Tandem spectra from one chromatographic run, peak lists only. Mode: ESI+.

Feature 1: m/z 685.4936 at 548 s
136.0748	46
183.1662	72
184.1698	8
211.1628	76
212.1680	18
217.1520	29
231.1901	26
245.1507	57
246.1597	8
324.2593	33
342.2131	22
348.1033	100
349.1033	12
358.2446	8
441.3465	52
442.3549	11
455.3076	21
685.4913	23

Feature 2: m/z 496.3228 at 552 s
118.0958	4
120.0930	3
169.0753	9
183.0915	23
183.1655	100
184.0915	4
184.1696	11
211.1612	11
229.1758	8
238.1405	15
240.1920	4
266.1387	90
267.1411	18
283.1669	5
328.2536	4
351.2352	91
352.2391	21
379.2277	4

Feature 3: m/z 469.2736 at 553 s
102.0653	7
130.0632	12
132.1125	17
180.0802	6
181.1144	100
183.1305	12
197.1461	57
198.1485	12
199.1270	7
209.1092	35
210.1141	7
211.1278	7
227.1201	8
243.1560	42
244.1469	9
245.1519	9
252.1451	7
338.1642	16

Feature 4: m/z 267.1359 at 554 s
103.0680	13
112.0508	9
132.0772	7
136.0800	17
138.0793	10
145.0547	12
154.0903	8
170.0922	7
171.1059	15
182.0680	100
183.0757	19
204.0761	11
222.0892	10
222.1142	10
231.0941	13
247.1206	8
250.0731	11
250.1512	8

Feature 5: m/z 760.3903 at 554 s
169.1130	6
185.1088	9
203.1222	100
204.1249	6
213.1069	77
214.1103	9
215.1087	5
229.1768	10
230.1342	6
238.1409	5
256.1562	9
274.1633	13
284.1509	38
348.1112	8
486.2632	15
487.2330	35
488.2285	8
558.2629	7

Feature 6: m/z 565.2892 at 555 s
100.0853	49
127.1027	9
136.0740	9
141.1147	7
142.0990	24
145.1085	18
159.1254	24
163.1262	15
205.1391	100
206.1441	14
255.1165	13
273.1302	9
297.1323	7
302.1299	7
315.1476	17
319.1375	9
470.2196	7
547.2960	7

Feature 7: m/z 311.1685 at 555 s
107.0595	36
113.0454	8
114.0524	32
119.0601	11
120.0914	58
121.0981	7
130.0772	10
135.0821	12
136.0877	100
137.0925	19
146.0715	16
147.0795	10
160.0888	8
177.1185	13
205.1176	25
238.1438	36
239.1508	7
283.1774	11

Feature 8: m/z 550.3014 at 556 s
136.0870	100
155.0965	15
169.1498	19
171.0908	12
197.1434	25
198.0969	10
205.1175	16
223.1291	55
224.1339	9
225.1410	21
226.1567	8
226.1797	27
229.1774	13
230.1354	20
239.1240	23
294.1730	14
312.1860	15
429.2497	12

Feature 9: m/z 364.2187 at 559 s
120.0936	14
148.0867	9
152.0396	9
152.0703	66
153.0707	13
155.0967	10
156.1024	7
166.0936	7
168.0634	9
203.1017	10
205.1149	9
219.1245	11
226.1475	8
251.1248	47
265.1409	44
266.1416	8
301.0944	9
364.2202	100

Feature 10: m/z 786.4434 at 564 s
185.1087	3
213.1064	52
214.1109	8
229.1758	100
230.1777	8
238.1401	4
247.1287	4
256.1525	4
284.1505	31
285.1530	5
300.2186	11
301.2241	3
487.2289	27
488.2306	7
512.3188	15
513.3203	4
514.3287	3
558.2693	9

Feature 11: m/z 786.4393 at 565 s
213.1068	57
214.1084	5
227.1264	5
229.1764	100
230.1778	10
238.1418	4
247.1294	5
256.1591	3
284.1500	33
285.1545	5
300.2177	4
335.2034	5
487.2280	22
488.2292	4
494.3109	3
512.3179	15
558.2729	10
559.2805	5

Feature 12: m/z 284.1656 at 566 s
100.0852	13
105.0468	6
120.0909	6
128.0795	5
130.0757	100
131.0823	10
132.0922	10
145.0965	5
158.0253	6
159.1044	10
170.0752	7
181.1549	5
185.0913	7
193.0970	6
196.0546	5
255.1191	7
260.0889	6
264.1122	5

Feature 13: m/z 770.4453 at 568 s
152.0706	13
199.1032	8
199.1235	13
200.1354	8
217.1533	45
218.1582	9
227.1229	56
229.1398	16
245.1353	37
280.1515	17
344.2147	100
345.2190	14
351.2424	8
399.2295	9
471.2700	12
526.3255	10
588.3491	9
768.3734	8

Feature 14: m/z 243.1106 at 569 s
95.0746	9
104.0629	10
120.0904	9
130.0757	13
145.0865	12
151.1351	9
170.0898	14
172.1029	76
173.1085	11
190.1144	13
197.1473	10
198.0864	71
199.0939	12
200.0972	13
216.0559	9
216.0981	100
241.1059	8
243.1089	48

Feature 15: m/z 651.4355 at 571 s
183.1684	10
195.1316	9
211.1637	12
233.1669	5
239.1619	5
280.2293	28
281.2328	5
308.2252	13
322.2043	26
326.2403	6
330.2366	20
409.2845	7
427.2951	100
428.3021	19
429.3014	4
532.3584	5
633.4173	4
649.3712	5

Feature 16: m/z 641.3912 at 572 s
120.0914	48
181.1143	10
183.1659	100
184.1665	9
189.1441	10
209.1131	13
211.1639	17
217.1517	14
229.1751	39
245.1499	21
266.1396	14
286.2046	55
328.1937	8
330.2484	24
425.2610	15
433.2867	10
453.2478	11
538.3494	14

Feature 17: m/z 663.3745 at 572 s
136.0914	1
209.1083	2
245.1408	2
308.1843	2
365.1556	1
378.1824	1
453.2211	1
493.2493	3
550.2756	4
560.3359	7
561.3447	3
562.3331	1
588.3300	1
606.3448	4
607.3517	2
619.3818	1
622.0806	1
663.3720	100

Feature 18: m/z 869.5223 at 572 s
199.1304	8
217.1550	23
227.1247	25
245.1472	7
288.1989	6
326.2040	8
344.2144	100
345.2182	15
346.2202	3
379.2334	19
471.2700	8
491.3101	5
498.3212	7
526.3155	13
527.3271	5
588.3615	32
589.3599	6
659.4005	5

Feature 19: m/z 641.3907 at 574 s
120.0931	36
183.1669	100
184.1674	21
189.1369	18
211.1635	27
217.1561	16
229.1758	40
245.1497	16
286.2032	61
309.0479	13
328.2009	14
330.2453	52
331.2483	16
425.2570	13
433.2868	21
453.2610	19
538.3450	27
539.3566	13

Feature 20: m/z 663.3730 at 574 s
121.0981	6
136.0908	4
177.1358	4
209.1052	4
211.1609	4
245.1338	11
261.1481	4
297.1742	4
307.1751	4
308.1938	5
349.1849	4
493.2416	5
550.2886	4
560.3200	4
560.3589	6
561.3506	4
622.0899	9
663.3726	100

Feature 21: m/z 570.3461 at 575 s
126.0666	4
136.0766	7
167.1322	4
183.1304	7
195.1307	4
197.1411	2
211.1277	2
225.1450	5
227.0858	3
263.1638	100
264.1679	18
265.1665	2
308.1867	5
314.2155	2
348.1098	2
360.2267	77
361.2309	18
362.2314	3

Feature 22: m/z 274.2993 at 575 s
106.0914	3
120.0950	3
133.1159	3
137.1201	2
153.1142	3
160.0772	3
163.0767	3
164.0660	2
179.1239	2
196.1099	3
208.9778	3
226.1703	3
230.2666	4
231.1451	5
231.1719	3
254.2680	4
256.2849	16
274.2998	100

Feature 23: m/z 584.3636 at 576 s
120.0919	29
132.1152	9
181.1116	12
183.1657	15
209.1159	11
217.1528	8
226.1037	8
227.1162	10
229.1776	100
230.1785	10
261.1106	12
293.2617	7
327.2404	7
337.1353	7
360.2336	7
376.2545	11
383.1380	22
469.2590	7

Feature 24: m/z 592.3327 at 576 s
120.0915	5
136.0835	4
141.1170	3
167.0949	4
201.1407	3
207.0569	3
241.1094	3
284.1414	3
331.1906	3
348.1856	16
349.1832	3
376.2075	3
382.2007	10
445.2473	43
446.2563	11
491.2368	4
497.3280	4
592.3307	100

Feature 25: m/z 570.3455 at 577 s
98.0682	4
126.0664	4
136.0732	12
166.0999	4
167.1293	3
183.1265	6
183.1597	3
195.1267	3
211.1301	4
213.1486	3
217.1571	4
225.1432	4
263.1640	98
264.1672	17
308.1899	4
314.2211	5
360.2269	100
361.2270	19

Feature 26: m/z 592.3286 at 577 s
188.0924	7
217.1186	9
235.1265	7
278.1773	7
280.1206	7
319.1889	8
341.1906	10
348.1949	22
351.2114	7
382.2029	12
383.2066	8
400.1785	7
445.2478	65
446.2496	19
479.2768	7
480.2247	7
556.2019	8
592.3319	100

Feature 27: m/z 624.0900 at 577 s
394.0103	2
414.0190	1
416.0153	1
456.0328	2
476.0365	2
478.0373	4
540.0576	12
541.0617	2
558.0679	4
622.0875	100
624.0931	2

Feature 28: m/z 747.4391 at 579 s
136.0836	8
173.1154	7
193.1052	6
211.1658	8
233.1492	100
234.1532	17
245.1203	7
261.1469	34
279.1563	13
324.1888	6
344.2305	6
372.2232	12
376.2210	21
385.2539	12
469.2847	23
470.2884	10
619.2217	6
632.3677	8

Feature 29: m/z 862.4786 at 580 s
166.1035	12
169.1493	29
197.1459	12
263.1633	100
264.1683	13
298.2015	6
326.2014	56
327.2035	12
372.1896	30
374.2042	6
392.2173	7
443.2726	17
471.2699	24
472.2706	9
588.3594	11
589.3582	7
600.3213	19
601.3247	6

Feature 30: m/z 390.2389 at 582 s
95.0602	7
120.0894	100
121.0979	23
132.1142	17
139.0479	7
151.0523	7
170.1009	7
173.0866	8
174.0752	8
186.1077	25
194.0919	7
209.0931	7
225.0697	8
231.1354	94
232.1362	9
259.1213	7
269.1275	7
279.1613	7

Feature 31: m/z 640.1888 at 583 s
134.0719	12
147.0865	13
152.0659	12
165.1156	13
166.0990	14
183.1722	16
281.0433	18
309.0410	15
325.0365	17
364.0692	33
393.2468	11
407.2735	11
449.1553	13
523.2490	16
526.1843	16
637.3195	15
637.3479	16
640.1871	100

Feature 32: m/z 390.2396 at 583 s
120.0909	100
120.1317	4
121.0944	12
131.0622	7
132.1154	7
140.9891	4
142.0967	6
158.0765	6
159.1064	6
186.1093	32
187.1135	9
205.1381	5
226.0976	5
231.1340	50
232.1378	9
246.1602	5
275.1915	4
295.1526	6

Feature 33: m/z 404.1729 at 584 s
97.0368	15
98.9941	12
110.0766	7
126.0732	7
136.0738	100
164.1220	8
169.1129	10
170.0775	6
184.0843	6
213.0347	39
231.1359	19
237.0425	6
245.1654	9
263.1602	8
264.1189	6
273.1353	6
295.1646	7
343.1200	6

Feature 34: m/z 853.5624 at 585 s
183.1660	100
211.1649	21
212.1661	9
217.1500	12
266.1408	28
324.2586	15
385.2205	59
386.2214	12
413.2194	68
414.2210	15
441.3499	42
510.2730	40
511.2833	11
595.3757	53
596.3777	27
623.3784	53
624.3845	17
736.4670	28

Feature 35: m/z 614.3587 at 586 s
102.0640	48
197.1488	100
225.1429	66
241.1022	39
243.1557	86
259.1157	40
298.0891	38
342.0820	51
354.1996	74
360.0954	87
386.0747	38
414.0774	95
432.0904	33
458.1905	27
462.1861	75
546.2184	48
554.1886	38
572.1983	51

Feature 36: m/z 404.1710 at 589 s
96.0922	6
97.0401	8
98.9905	15
126.1011	6
136.0739	100
137.0784	12
152.0449	5
165.0100	9
178.0237	5
185.1502	6
205.1516	5
208.1103	11
210.0561	5
213.0360	13
269.0996	6
296.1070	5
311.0086	6
359.1736	5

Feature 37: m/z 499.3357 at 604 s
97.0342	6
116.0415	6
119.0628	6
123.0653	6
130.0673	8
156.0452	6
173.1100	7
186.1298	9
196.9350	6
199.1125	7
227.1145	8
249.1647	7
298.1458	6
304.1671	7
321.2100	6
383.2388	8
397.1140	8
499.3368	100

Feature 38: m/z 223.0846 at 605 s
107.0956	31
111.0652	34
135.0801	34
137.0608	41
139.0943	33
147.0708	25
150.0714	25
176.0806	58
181.1102	41
182.9868	35
191.0002	29
191.9988	25
205.1526	33
207.0535	32
207.0662	41
208.0617	30
209.0315	100
210.0322	43

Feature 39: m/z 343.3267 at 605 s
112.0626	3
125.0663	3
141.1144	9
142.1152	4
150.0776	3
155.0935	3
163.0855	5
169.1133	5
183.1864	5
190.0994	4
211.1285	11
240.2551	100
241.2568	14
253.2333	3
267.1506	3
295.1665	3
299.1775	3
341.1270	3

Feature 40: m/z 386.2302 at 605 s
95.0983	8
121.1151	7
150.9993	7
154.1755	46
175.1605	7
178.0788	10
192.0706	9
194.1728	7
196.1889	19
202.0876	8
214.1999	100
215.2026	21
222.1121	7
256.1027	7
270.0934	7
297.0930	9
350.0926	7
366.1428	9

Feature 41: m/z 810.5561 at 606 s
183.1658	20
184.1691	9
189.1039	12
211.1637	12
229.1756	100
229.2116	10
230.1832	14
313.1887	9
342.2612	14
363.2086	10
365.3318	10
372.2211	10
439.3271	14
469.2939	44
484.3055	9
494.2346	10
498.2726	9
582.3907	16

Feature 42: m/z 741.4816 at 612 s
148.0755	8
211.1601	11
245.1162	20
255.1356	27
256.1370	15
283.1333	100
284.1405	17
302.1543	9
315.0779	9
371.1861	10
380.1958	71
381.2005	30
393.2596	9
417.1843	9
455.2116	9
465.2883	14
493.2954	31
640.2050	11

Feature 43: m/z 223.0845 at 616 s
112.0928	19
120.0891	13
121.1125	12
146.1041	15
151.1072	24
151.1364	11
162.0942	11
165.0777	10
169.0513	11
191.0192	100
197.1745	12
207.0540	86
208.0606	14
209.0306	77
210.0272	12
213.0221	14

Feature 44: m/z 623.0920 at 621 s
269.9603	7
290.9590	6
291.9645	6
331.9860	13
351.9926	8
373.9995	9
394.0095	23
414.0167	11
416.0139	16
456.0341	17
458.0280	8
476.0405	29
478.0355	34
540.0571	95
541.0599	14
558.0699	33
559.0718	6
623.0922	100

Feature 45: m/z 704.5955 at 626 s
95.0942	8
184.1897	6
233.2451	10
234.2484	9
239.2624	13
241.1405	7
245.1415	7
273.1223	7
283.0420	8
325.3023	8
326.1631	7
393.2640	7
396.1021	6
543.1041	6
563.5540	100
564.5612	39
565.5801	10
622.4037	6

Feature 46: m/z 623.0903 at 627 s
287.9736	4
289.9700	8
291.9628	5
329.9890	5
331.9819	10
351.9960	7
392.0164	6
394.0078	26
414.0179	11
416.0105	10
456.0313	19
476.0382	17
478.0348	31
540.0572	83
541.0598	14
558.0714	30
559.0704	5
623.0905	100

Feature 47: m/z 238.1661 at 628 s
109.0754	9
111.0766	4
113.9310	3
119.0612	3
119.0972	7
123.0541	4
136.1237	23
147.0573	3
148.0888	10
149.1052	6
150.1398	3
160.0565	4
165.0874	4
177.0626	3
178.1381	100
179.1400	11
185.0560	3
238.1661	15

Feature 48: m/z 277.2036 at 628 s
107.0577	7
130.0752	5
135.0650	7
135.0956	7
141.0585	7
165.1048	6
173.0786	5
179.1240	28
202.1571	6
218.1270	5
219.1546	5
222.0729	6
235.1591	7
235.1899	100
236.1926	36
250.1475	6
275.3031	7
277.2040	19

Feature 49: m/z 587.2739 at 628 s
155.0930	8
167.1040	8
223.8752	8
227.1194	20
237.1080	9
244.1119	8
252.0853	9
263.1861	9
311.1494	10
321.1378	12
341.1187	11
355.1584	16
383.1420	100
384.1587	9
401.1630	8
429.2541	8
473.2593	9
558.0800	8

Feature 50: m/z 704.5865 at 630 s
125.1437	6
177.1794	6
189.1050	5
199.0777	6
264.1627	7
283.2931	6
313.3126	9
314.3039	10
317.1712	6
330.1541	5
333.2271	7
379.2471	5
397.1282	6
560.2506	6
563.5554	100
564.5567	49
565.5481	10
580.3302	5

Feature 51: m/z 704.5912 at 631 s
97.1090	6
126.0833	5
137.1437	5
222.1296	7
233.2069	5
233.2504	6
270.1118	6
293.1590	7
294.3080	7
348.0935	6
494.8556	6
563.5547	100
564.5544	34
565.5517	14
589.3571	5
592.2567	5
608.3287	5
702.4712	9

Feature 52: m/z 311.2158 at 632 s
98.1036	9
111.0519	10
113.0707	12
119.0964	12
135.0550	15
149.0347	10
153.0683	11
177.1499	10
179.1221	10
181.0654	14
181.0885	9
208.1697	9
209.1351	100
210.1398	10
237.1343	16
242.1496	9
275.2263	12
309.1614	8

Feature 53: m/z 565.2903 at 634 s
100.0853	43
142.0959	21
159.1315	25
163.1221	21
187.1248	15
205.1365	100
247.1672	10
255.1200	20
273.1400	14
282.3111	11
297.1577	10
315.1390	11
361.0917	11
477.2571	29
478.2752	10
505.2635	11
563.4352	11
565.2914	12

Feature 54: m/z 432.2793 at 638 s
103.1329	7
107.0585	8
107.0980	24
108.0938	8
111.0527	9
119.0954	81
120.1007	17
135.0914	100
137.0832	13
182.1440	7
195.1276	6
200.0540	6
221.1867	13
222.1724	10
281.1740	10
387.2361	9
388.2064	11
429.3265	11

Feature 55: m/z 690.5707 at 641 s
104.0676	5
107.0979	9
121.1191	5
220.0909	5
240.2581	6
268.1672	7
280.2945	9
311.2856	11
319.2537	8
324.3030	5
377.3638	7
379.2957	6
414.1776	7
497.3157	5
548.5260	9
549.5417	100
550.5471	30
551.5529	12

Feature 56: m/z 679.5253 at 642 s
138.1098	6
165.0680	6
187.0743	6
195.0829	7
201.1447	8
257.0070	7
267.1364	6
290.0720	6
319.2363	6
320.2524	6
334.0243	6
370.1446	6
403.2263	7
406.3901	6
433.1888	6
635.3025	7
676.3738	6
679.5216	100

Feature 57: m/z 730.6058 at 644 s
109.1064	5
113.1043	7
135.1338	9
148.0771	5
149.1497	6
164.0273	9
191.1958	8
217.1031	5
247.2636	5
251.2570	5
265.2789	9
352.2554	6
385.1198	5
440.2550	5
589.5750	100
590.5742	59
590.6459	5
591.5794	16

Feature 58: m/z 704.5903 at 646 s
96.0935	4
121.1118	3
135.1318	3
233.2520	3
251.2680	3
259.1140	4
294.3123	4
303.2787	3
313.3005	6
314.3025	4
315.1681	9
325.3091	4
337.2766	3
339.1875	3
549.2887	5
563.5590	100
564.5611	43
565.5655	10

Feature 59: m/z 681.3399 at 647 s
125.0859	4
137.0718	4
259.1248	4
273.0496	4
307.3142	5
319.2487	5
337.1407	6
437.2256	5
508.3246	4
545.3302	5
591.3273	13
591.3517	17
635.3320	5
636.3362	8
678.5189	10
679.3288	4
679.5165	8
681.3395	100

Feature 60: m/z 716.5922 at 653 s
95.0814	10
163.1665	9
173.0800	9
229.1494	9
237.2366	10
237.2612	8
265.2634	8
308.3314	8
337.2610	9
386.4328	9
407.1854	9
561.5447	9
575.5594	100
576.5653	44
577.5712	38
578.5726	9
619.2089	14
691.5190	10

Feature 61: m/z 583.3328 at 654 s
96.9356	5
117.0774	5
121.0992	5
161.0478	5
161.1102	5
225.1434	5
237.1255	5
266.1635	4
297.1622	6
312.1278	6
319.2566	5
383.1405	7
383.2190	6
423.2556	4
449.3617	5
538.3395	6
558.0770	6
583.3298	100

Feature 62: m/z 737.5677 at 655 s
214.9829	9
234.0697	7
237.1326	7
290.1132	6
321.2658	7
325.1142	6
355.2447	6
356.2057	10
365.0685	6
394.1104	7
413.2388	6
425.2796	6
426.2525	7
446.2389	7
640.1715	9
641.2020	8
735.5547	9
737.5718	100

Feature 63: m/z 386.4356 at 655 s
97.1094	7
120.0969	5
133.1135	8
144.0966	5
151.0917	6
181.0347	6
213.1745	5
221.1865	6
225.0590	5
243.0863	5
251.1144	5
293.0293	5
338.4093	31
339.4155	6
350.4182	15
351.4149	5
368.4236	100
369.4291	22

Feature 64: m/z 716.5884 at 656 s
95.0970	7
97.1108	9
125.1451	7
147.0521	7
231.0718	7
247.2665	9
272.1868	9
280.2860	8
339.3199	9
367.1604	7
368.4170	8
405.2943	9
528.3162	7
575.5529	100
576.5699	39
577.5727	31
578.5851	9
618.2095	26

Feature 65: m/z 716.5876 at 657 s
121.1112	17
135.1277	12
164.0249	11
219.2256	8
237.2437	10
265.2784	9
301.1453	8
332.1928	8
338.2738	8
360.0942	9
368.4167	11
386.4418	8
414.1538	7
575.5540	100
576.5548	58
577.5701	40
578.5640	8
618.2048	10

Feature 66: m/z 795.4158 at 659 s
274.1389	7
275.0309	4
277.0251	6
287.1255	5
292.2156	5
322.0755	6
325.0076	5
345.1388	4
408.2669	5
423.2244	6
481.1532	4
495.1778	7
501.2482	5
705.3984	10
705.4620	7
793.5244	4
793.5800	5
795.4138	100

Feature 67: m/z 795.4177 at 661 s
131.0820	5
208.1652	6
227.1060	5
231.0762	5
237.1385	4
295.1760	8
387.2883	6
455.2457	5
479.2646	5
507.2664	6
510.2036	5
515.2678	5
590.1925	5
634.3684	5
705.4225	14
706.4246	9
749.4233	5
795.4188	100

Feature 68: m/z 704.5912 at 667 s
95.0968	4
107.0979	3
109.1104	4
111.1267	4
135.1303	3
149.1430	2
151.1641	3
163.1610	2
221.2463	2
239.2619	4
251.2608	4
294.3051	5
313.2991	3
325.3103	4
326.3089	2
563.5588	100
564.5565	32
565.5636	11

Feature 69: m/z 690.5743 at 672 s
109.1110	5
115.0875	4
137.1451	4
203.0855	3
237.2435	4
239.2628	8
240.2564	5
270.2743	4
280.2914	9
283.1315	5
294.1687	4
313.3054	4
376.3524	9
377.3559	3
544.0997	3
549.5387	100
550.5386	33
551.5477	18

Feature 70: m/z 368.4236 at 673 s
95.0916	4
128.1236	5
139.0005	6
145.1565	5
150.0681	5
167.0792	5
173.1860	5
185.0879	5
190.0342	6
191.1517	6
209.1148	5
211.1654	5
245.1731	7
257.0725	5
265.2713	6
276.1720	6
310.1912	5
368.4238	100

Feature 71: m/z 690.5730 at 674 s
109.1146	4
111.1284	4
115.0882	5
123.1272	7
237.2419	7
280.2853	5
282.3051	5
287.1718	4
301.1546	4
311.2831	6
331.2146	4
376.3486	12
377.3034	4
485.0873	4
549.5402	100
550.5503	32
551.5487	13
552.5657	5

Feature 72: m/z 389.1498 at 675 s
167.0705	14
169.0461	8
170.0498	7
207.0478	21
223.0870	49
224.0849	7
225.0635	100
226.0674	18
227.0468	17
227.0695	15
245.0594	6
267.0196	7
281.0835	9
283.0635	8
285.0497	8
299.0895	64
300.1022	7
301.0847	16

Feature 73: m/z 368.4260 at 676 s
111.1025	6
112.0845	6
126.9915	6
135.0524	7
142.0981	5
161.1104	6
165.1305	6
181.0440	6
194.1314	5
202.0941	5
218.0908	5
247.1223	6
263.1667	5
265.1149	8
286.2866	7
310.1893	5
324.2640	5
368.4253	100

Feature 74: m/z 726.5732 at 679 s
120.9757	10
164.0284	10
223.1500	9
265.2762	12
294.3003	24
301.1818	8
329.0245	9
343.2065	10
381.1830	8
427.2601	10
563.5471	17
564.5552	16
585.5451	33
586.5496	33
589.4915	9
589.5801	100
683.5317	13
684.5291	9

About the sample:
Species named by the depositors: Colostethus panamansis
Instrument: maXis
Extract: ethyl acetate
Medium: R2A broth
Setting: ventral skin
Data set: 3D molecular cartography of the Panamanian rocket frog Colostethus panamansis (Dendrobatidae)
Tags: Colostethus panamansis, 3D molecular cartography, skin-associated bacteria
